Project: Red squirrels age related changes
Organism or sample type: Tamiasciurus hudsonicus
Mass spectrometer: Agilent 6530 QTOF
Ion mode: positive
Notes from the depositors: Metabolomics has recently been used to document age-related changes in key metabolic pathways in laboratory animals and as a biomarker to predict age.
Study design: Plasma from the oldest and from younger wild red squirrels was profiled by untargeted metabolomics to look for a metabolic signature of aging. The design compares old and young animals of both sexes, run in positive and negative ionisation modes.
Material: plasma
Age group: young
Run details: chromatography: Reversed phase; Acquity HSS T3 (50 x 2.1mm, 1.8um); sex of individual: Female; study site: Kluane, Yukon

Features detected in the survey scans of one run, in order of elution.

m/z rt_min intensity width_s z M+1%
802.571 24.94 3.9e3 7 1 58
791.561 24.94 3.4e3 5 2 61
774.579 24.94 2.9e3 2 - -
391.777 24.94 2.6e3 5 2 61
758.575 24.95 9.7e3 7 1 52
805.062 24.95 3.4e3 5 - -
733.619 24.96 1.3e4 5 1 48
145.954 24.96 1.0e4 7 1 10
424.778 24.96 4.7e3 4 - -
169.984 24.96 3.0e3 7 - -
755.600 24.96 2.9e3 5 - -
850.555 24.96 2.8e3 6 1 71
186.981 24.97 9.0e3 7 1 13
99.969 24.97 8.3e3 7 - -
819.582 24.97 5.7e3 5 - -
738.543 24.97 5.2e3 5 1 53
820.072 24.97 4.2e3 5 - -
825.566 24.97 3.9e3 6 2 91
797.067 24.97 3.6e3 7 - -
844.561 24.97 3.5e3 3 1 66
182.970 24.97 3.3e3 8 - -
817.065 24.97 7.6e3 4 - -
140.995 24.97 7.4e3 7 - -
425.769 24.97 6.6e3 4 2 46
805.587 24.97 4.3e3 6 - -
619.295 24.97 3.7e3 8 1 51
116.986 24.97 3.1e3 7 - -
426.767 24.97 3.0e3 5 2 54
841.571 24.97 2.6e3 7 2 74
84.960 24.98 1.7e4 7 - -
416.780 24.98 1.0e4 4 2 63
141.960 24.98 8.1e3 7 - -
127.957 24.98 4.9e3 7 - -
834.074 24.98 4.0e3 4 - -
853.571 24.98 4.0e3 4 2 116
446.765 24.98 2.8e3 3 2 32
385.165 24.98 2.7e3 4 1 33
506.361 24.99 7.4e3 7 1 32
748.585 24.99 7.2e3 5 1 52
756.588 24.99 5.6e3 7 - -
173.962 24.99 5.0e3 6 - -
445.765 24.99 3.9e3 5 2 50
101.965 24.99 3.4e3 7 - -
142.990 24.99 3.0e3 7 - -
167.010 24.99 2.8e3 6 - -
159.983 25.00 3.0e3 7 - -
820.582 25.01 1.0e4 7 1 61
752.559 25.01 8.8e3 4 1 48
814.556 25.01 8.2e3 3 1 54
767.598 25.01 7.1e3 4 - -
774.592 25.01 7.0e3 3 1 55
732.589 25.01 5.4e3 5 - -
793.060 25.01 3.7e3 2 - -
801.588 25.01 3.2e3 5 - -
839.578 25.01 2.8e3 3 - -
504.346 25.02 9.4e3 4 1 31
822.595 25.02 8.1e3 5 1 49
413.776 25.02 5.5e3 4 1 27
829.572 25.02 5.5e3 7 1 76
830.569 25.02 4.8e3 7 1 40
404.781 25.02 3.2e3 4 - -
810.071 25.02 3.2e3 4 - -
805.570 25.02 7.1e3 2 - -
750.547 25.02 5.6e3 4 1 45
617.280 25.02 3.9e3 4 1 41
815.060 25.02 2.8e3 3 2 156
434.272 25.02 2.7e3 4 2 57
424.777 25.03 1.2e4 4 2 53
818.073 25.03 7.9e3 4 - -
826.561 25.03 4.1e3 8 2 98
821.077 25.03 3.3e3 3 1 65
827.053 25.04 3.5e3 6 2 95
361.171 25.04 2.8e3 4 - -
728.561 25.04 2.7e3 4 1 43
830.072 25.05 5.4e3 7 - -
839.059 25.05 2.7e3 8 2 93
768.556 25.10 1.2e4 4 1 48
726.543 25.21 1.6e4 4 1 46
805.573 25.22 1.7e4 6 2 95
815.059 25.22 6.6e3 8 2 85
817.575 25.22 4.7e3 4 2 102
422.763 25.22 3.7e3 8 2 44
767.542 25.22 3.5e3 3 - -
748.534 25.22 2.8e3 4 - -
785.057 25.22 2.7e3 5 - -
421.765 25.22 6.5e3 9 2 48
827.065 25.22 3.3e3 10 - -
826.575 25.22 2.6e3 6 - -
782.590 25.23 1.2e4 10 1 53
506.362 25.23 1.2e4 8 1 31
424.778 25.23 4.9e3 11 2 53
420.764 25.23 4.1e3 8 2 60
820.593 25.23 4.0e3 4 - -
804.576 25.23 3.1e3 13 - -
870.555 25.23 3.1e3 10 1 61
798.081 25.23 2.8e3 6 - -
840.067 25.23 2.5e3 11 - -
337.167 25.24 7.3e3 11 - -
830.580 25.24 4.6e3 7 2 72
831.078 25.24 3.5e3 7 - -
825.597 25.24 2.8e3 2 - -
821.079 25.24 2.7e3 14 - -
434.275 25.25 4.8e3 10 - -
437.785 25.25 4.7e3 5 2 55
761.592 25.25 4.6e3 10 - -
742.572 25.25 4.2e3 5 1 48
888.531 25.25 2.8e3 8 1 63
862.625 25.25 2.7e3 6 - -
795.594 25.26 4.2e3 14 - -
740.558 25.26 3.7e3 6 1 45
772.616 25.26 3.6e3 4 - -
807.580 25.27 3.6e3 17 - -
800.072 25.27 5.1e3 7 - -
828.068 25.27 4.2e3 9 2 93
406.777 25.29 1.1e4 6 2 50
780.578 25.29 7.3e3 8 1 56
819.079 25.29 6.6e3 7 1 35
492.347 25.29 3.9e3 5 1 28
803.078 25.29 3.3e3 7 2 75
816.076 25.29 2.7e3 5 - -
822.085 25.30 6.8e3 7 - -
339.175 25.30 4.9e3 6 1 23
823.077 25.30 2.7e3 18 - -
827.573 25.31 4.3e3 10 - -
532.377 25.31 4.3e3 7 1 33
434.776 25.31 4.0e3 7 - -
702.543 25.31 3.4e3 6 1 64
716.561 25.32 5.1e3 5 1 46
802.589 25.32 3.9e3 9 - -
821.070 25.32 3.0e3 6 - -
798.067 25.32 2.9e3 7 - -
429.371 25.32 6.3e3 7 - -
876.559 25.32 2.7e3 10 1 67
820.615 25.33 1.5e4 6 - -
821.600 25.33 1.0e4 8 - -
842.598 25.33 5.6e3 5 1 54
174.958 25.33 4.4e3 9 - -
645.308 25.33 3.3e3 7 1 49
840.585 25.34 1.0e4 10 1 54
404.780 25.34 4.4e3 4 2 53
909.545 25.34 2.8e3 10 1 72
147.953 25.34 2.6e3 12 - -
173.962 25.35 6.5e3 12 - -
369.352 25.35 6.2e3 9 1 31
669.559 25.35 5.5e3 6 1 55
138.972 25.35 3.7e3 10 - -
862.625 25.35 3.2e3 6 - -
671.572 25.35 3.0e3 6 1 50
176.953 25.35 2.6e3 8 - -
888.540 25.35 2.6e3 6 - -
383.758 25.36 5.1e3 5 2 59
783.585 25.36 4.1e3 6 - -
885.555 25.36 3.2e3 7 - -
113.976 25.36 2.9e3 11 - -
133.930 25.36 2.7e3 6 - -
205.987 25.36 2.6e3 13 - -
887.554 25.36 2.5e3 9 - -
798.571 25.37 1.4e4 4 - -
846.598 25.37 1.3e4 4 - -
799.561 25.37 7.9e3 3 - -
603.299 25.37 3.1e3 4 1 42
407.760 25.37 3.5e3 3 - -
401.767 25.37 3.5e3 5 2 43
392.778 25.38 7.3e3 4 2 54
848.610 25.38 5.3e3 5 1 58
799.081 25.39 4.0e3 4 - -
811.072 25.40 3.1e3 11 - -
802.077 25.40 2.6e3 7 - -
434.772 25.41 6.4e3 12 - -
896.567 25.41 2.7e3 18 1 56
399.295 25.42 7.8e3 7 2 52
433.772 25.42 4.0e3 10 - -
833.085 25.42 3.5e3 9 - -
831.586 25.42 1.2e4 9 2 104
363.183 25.42 5.7e3 11 - -
805.094 25.42 5.4e3 6 2 106
841.076 25.42 5.2e3 8 2 106
435.771 25.42 3.9e3 10 - -
762.635 25.42 3.8e3 4 - -
447.781 25.43 2.6e3 9 - -
435.272 25.45 3.5e3 11 1 46
437.784 25.46 6.5e3 6 2 56
843.587 25.46 5.4e3 7 2 90
447.281 25.46 4.1e3 10 1 28
704.558 25.46 3.5e3 6 1 53
826.086 25.46 3.1e3 7 1 54
852.575 25.46 2.6e3 10 2 104
416.776 25.47 2.8e3 5 2 49
816.597 25.47 1.3e4 7 1 52
396.257 25.50 3.9e3 6 2 36
802.060 25.51 5.1e3 6 1 31
639.496 25.51 5.0e3 6 1 45
953.545 25.51 2.7e3 17 1 58
395.757 25.52 7.9e3 5 2 50
807.076 25.52 2.8e3 6 - -
811.065 25.52 2.5e3 5 - -
663.455 25.53 1.7e4 5 1 52
846.598 25.53 1.6e4 6 1 57
431.786 25.53 3.4e3 6 2 53
400.778 25.54 7.6e3 6 2 57
736.543 25.54 7.1e3 5 1 55
842.602 25.54 6.1e3 7 1 70
708.511 25.54 3.8e3 5 1 58
810.081 25.54 2.6e3 4 - -
782.579 25.55 5.5e3 10 - -
827.611 25.55 3.0e3 13 - -
792.586 25.56 1.1e4 6 1 60
408.766 25.56 3.1e3 6 - -
409.766 25.56 2.6e3 6 2 54
758.578 25.58 6.3e3 19 - -
783.574 25.58 4.5e3 8 - -
420.786 25.58 2.6e3 7 - -
383.757 25.59 9.7e3 4 2 51
789.601 25.59 4.4e3 5 - -
520.377 25.59 2.9e3 6 1 42
747.592 25.59 2.8e3 3 - -
116.986 25.60 6.3e3 15 - -
142.990 25.60 5.0e3 14 - -
633.310 25.60 4.7e3 6 1 43
337.168 25.60 2.5e3 6 - -
419.786 25.61 1.1e4 6 2 58
862.627 25.61 6.5e3 8 1 54
169.984 25.61 5.5e3 14 - -
98.962 25.61 3.2e3 14 - -
405.787 25.61 3.0e3 5 - -
860.612 25.62 9.5e3 8 1 61
159.983 25.62 5.3e3 12 - -
884.598 25.62 3.2e3 7 - -
835.077 25.62 3.2e3 5 - -
828.591 25.62 3.1e3 9 2 81
127.958 25.62 8.9e3 14 - -
669.559 25.62 6.8e3 7 1 50
182.971 25.62 6.5e3 5 - -
844.615 25.62 4.6e3 5 1 55
155.003 25.62 3.7e3 12 - -
731.574 25.62 3.5e3 7 - -
167.011 25.63 5.1e3 15 - -
671.574 25.63 3.8e3 7 1 43
133.930 25.63 3.2e3 10 - -
603.536 25.63 3.1e3 12 1 44
412.781 25.63 2.7e3 12 2 63
145.955 25.64 1.7e4 15 - -
639.497 25.64 6.0e3 5 1 45
101.965 25.64 5.5e3 15 - -
174.958 25.64 4.8e3 12 - -
126.986 25.64 3.8e3 15 - -
885.561 25.64 3.7e3 4 1 76
176.953 25.64 2.9e3 10 - -
892.548 25.64 2.7e3 6 1 55
909.551 25.64 2.6e3 8 - -
99.969 25.65 1.4e4 14 - -
140.995 25.65 1.2e4 15 - -
426.778 25.65 7.7e3 5 2 51
605.315 25.65 6.2e3 4 1 44
824.087 25.65 2.5e3 17 - -
214.986 25.65 2.5e3 7 - -
417.788 25.66 1.5e4 4 2 47
427.774 25.66 4.6e3 5 2 46
815.092 25.66 3.3e3 3 - -
880.562 25.66 2.8e3 8 - -
816.081 25.66 2.7e3 10 - -
812.090 25.67 5.1e3 3 - -
734.603 25.67 3.0e3 4 1 50
396.764 25.68 6.1e3 4 2 52
820.086 25.68 3.7e3 4 1 76
341.180 25.69 3.3e3 12 - -
506.362 25.70 1.5e4 11 1 33
421.773 25.70 4.2e3 11 2 57
890.544 25.70 2.9e3 5 - -
807.591 25.71 1.7e4 8 2 95
816.576 25.72 7.8e3 8 2 80
339.183 25.72 7.3e3 11 - -
817.573 25.72 6.0e3 5 2 59
818.072 25.72 3.4e3 4 1 58
800.095 25.75 7.4e3 8 - -
809.086 25.75 6.2e3 9 - -
839.636 25.76 1.4e4 8 1 36
405.788 25.76 7.9e3 10 - -
787.061 25.77 2.6e3 8 - -
414.784 25.77 9.1e3 11 2 30
872.571 25.77 3.2e3 14 - -
415.777 25.77 3.0e3 11 2 42
779.067 25.78 6.2e3 5 1 31
768.552 25.78 5.5e3 7 1 56
406.290 25.78 4.3e3 11 - -
384.765 25.80 9.5e3 5 2 44
435.285 25.80 4.3e3 12 1 30
805.673 25.80 2.6e3 5 - -
819.105 25.81 3.4e3 7 1 69
864.628 25.82 2.7e3 12 1 62
425.311 25.82 7.3e3 6 2 71
786.605 25.83 1.5e4 33 - -
761.646 25.83 9.1e3 6 1 51
434.297 25.83 3.5e3 5 2 50
822.628 25.84 1.2e4 7 1 52
878.579 25.84 3.3e3 11 1 56
822.114 25.84 2.7e3 6 1 72
844.615 25.85 5.4e3 7 - -
783.615 25.85 5.2e3 6 - -
689.519 25.85 3.8e3 9 - -
505.423 25.85 3.7e3 4 - -
929.544 25.85 3.5e3 19 1 75
870.564 25.85 3.2e3 11 - -
906.585 25.85 2.8e3 5 1 77
930.541 25.85 2.8e3 9 1 69
766.567 25.85 2.5e3 7 1 58
776.591 25.86 5.6e3 5 - -
665.511 25.86 3.7e3 7 1 44
868.560 25.87 5.7e3 10 - -
780.585 25.87 1.5e4 6 1 48
802.586 25.87 7.8e3 7 - -
862.604 25.87 3.4e3 8 1 68
890.544 25.87 2.7e3 13 - -
820.617 25.88 1.4e4 9 1 51
842.601 25.88 7.0e3 9 1 58
804.577 25.88 3.5e3 12 - -
806.582 25.89 3.3e3 6 - -
798.630 25.90 1.0e4 10 - -
760.612 25.90 9.5e3 8 - -
782.590 25.90 8.4e3 8 - -
831.690 25.91 5.6e3 6 - -
869.565 25.91 3.1e3 12 - -
826.630 25.92 1.1e4 10 1 54
800.583 25.92 6.7e3 4 1 53
853.672 25.92 3.8e3 6 - -
645.310 25.92 3.2e3 7 1 56
811.088 25.92 2.6e3 3 - -
824.100 25.92 2.5e3 11 - -
778.573 25.92 1.3e4 6 1 50
848.626 25.93 8.7e3 11 1 58
818.606 25.93 6.9e3 11 - -
406.301 25.93 4.7e3 6 2 47
847.673 25.93 2.9e3 26 - -
851.675 25.93 2.6e3 9 - -
182.970 25.94 6.7e3 27 - -
756.584 25.95 3.8e3 9 1 46
147.954 25.95 3.0e3 27 - -
828.628 25.95 2.5e3 5 - -
575.503 25.96 3.0e3 6 1 45
777.577 25.97 3.7e3 5 - -
143.030 25.97 4.2e3 30 - -
906.556 25.97 2.9e3 13 - -
896.572 25.98 3.9e3 15 - -
834.103 25.98 3.4e3 6 1 53
435.782 25.99 3.1e3 8 2 57
97.968 25.99 2.5e3 32 - -
619.294 26.00 1.2e4 19 1 43
894.573 26.00 7.0e3 15 - -
955.558 26.00 3.8e3 14 1 77
916.557 26.00 3.1e3 16 1 61
365.198 26.00 2.9e3 7 - -
158.999 26.01 2.9e3 29 - -
746.602 26.01 2.8e3 11 1 64
895.577 26.02 4.1e3 16 - -
832.594 26.02 3.9e3 13 - -
777.610 26.02 3.3e3 5 - -
438.791 26.02 2.8e3 8 2 59
885.552 26.04 3.9e3 28 - -
99.969 26.07 1.6e4 31 - -
910.547 26.07 2.8e3 19 1 59
144.971 26.07 2.8e3 27 - -
821.640 26.08 1.5e4 8 - -
140.995 26.09 1.4e4 31 - -
820.621 26.09 1.2e4 12 - -
603.533 26.09 3.9e3 19 - -
804.616 26.09 3.2e3 5 - -
822.640 26.10 1.4e4 13 1 48
803.635 26.10 7.1e3 4 - -
825.621 26.10 5.6e3 6 - -
419.306 26.10 3.4e3 9 - -
214.988 26.10 3.3e3 31 - -
647.327 26.11 6.5e3 7 1 55
844.621 26.12 6.9e3 7 1 60
909.546 26.12 4.0e3 30 1 61
173.961 26.12 8.0e3 31 - -
138.972 26.12 4.0e3 30 - -
648.589 26.12 3.7e3 7 1 53
784.607 26.12 3.1e3 5 - -
305.020 26.12 2.7e3 30 - -
159.982 26.13 6.9e3 30 - -
806.644 26.14 1.2e4 6 1 50
672.578 26.14 5.3e3 26 - -
608.997 26.14 3.1e3 30 - -
142.990 26.15 5.8e3 31 - -
849.685 26.15 4.0e3 13 - -
780.588 26.16 1.6e4 7 1 48
603.528 26.16 6.1e3 10 1 46
848.659 26.16 3.2e3 12 - -
927.743 26.17 6.4e3 16 - -
185.110 26.17 2.6e3 8 - -
701.549 26.17 1.0e4 15 1 50
864.649 26.17 9.7e3 8 1 55
886.618 26.17 4.9e3 7 1 63
370.356 26.17 4.8e3 27 - -
188.979 26.17 2.9e3 31 - -
760.590 26.18 3.6e3 18 - -
879.741 26.18 3.5e3 17 - -
141.959 26.19 1.4e4 32 - -
594.583 26.19 1.4e4 5 1 43
576.573 26.19 8.6e3 6 1 44
